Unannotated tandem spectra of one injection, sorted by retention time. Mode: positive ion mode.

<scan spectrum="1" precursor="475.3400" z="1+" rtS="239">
<moz>58.923 70.065 72.081 84.081 86.096 91.013 102.140 110.072 120.081 162.211 171.150 407.415 448.356 475.339</moz>
<int>5 7 10 7 11 4 4 5 5 5 5 5 5 100</int>
</scan>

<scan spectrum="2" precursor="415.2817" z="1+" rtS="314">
<moz>69.070 73.970 80.961 84.081 119.086 129.102 130.086 136.182 149.131 310.273 358.202 415.281</moz>
<int>6 6 6 14 16 11 9 8 7 8 7 100</int>
</scan>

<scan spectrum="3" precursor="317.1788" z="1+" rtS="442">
<moz>53.892 56.965 113.016 128.986 317.178</moz>
<int>2 5 3 3 100</int>
</scan>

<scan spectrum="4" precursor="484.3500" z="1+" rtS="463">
<moz>321.277 349.213 484.352</moz>
<int>61 13 100</int>
</scan>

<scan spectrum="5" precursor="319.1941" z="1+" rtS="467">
<moz>56.965 74.911 178.912 319.194</moz>
<int>13 2 2 100</int>
</scan>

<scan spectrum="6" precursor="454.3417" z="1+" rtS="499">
<moz>142.866 155.198 172.050 305.280 454.342</moz>
<int>4 4 18 5 100</int>
</scan>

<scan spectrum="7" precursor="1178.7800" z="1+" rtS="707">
<moz>90.977 158.964 226.952 362.926 430.913</moz>
<int>34 40 100 9 10</int>
</scan>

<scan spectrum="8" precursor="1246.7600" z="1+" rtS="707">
<moz>90.977 158.964 226.952 247.314 362.927 388.098 430.914 730.209 745.154 1029.631</moz>
<int>37 42 100 5 16 5 8 4 5 5</int>
</scan>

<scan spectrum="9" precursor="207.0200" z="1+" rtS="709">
<moz>115.964 116.972 133.975 165.991 184.002</moz>
<int>100 5 31 6 10</int>
</scan>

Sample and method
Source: Mus musculus
Acquired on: Q Exactive
Preparation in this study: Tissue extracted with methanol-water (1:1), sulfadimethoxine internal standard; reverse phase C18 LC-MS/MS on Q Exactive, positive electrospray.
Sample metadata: material: caecum; method: reverse phase C18, positive ESI, Q Exactive; extract: methanol-water (1:1)
Study: ABX 3D Mouse Plates 1-16
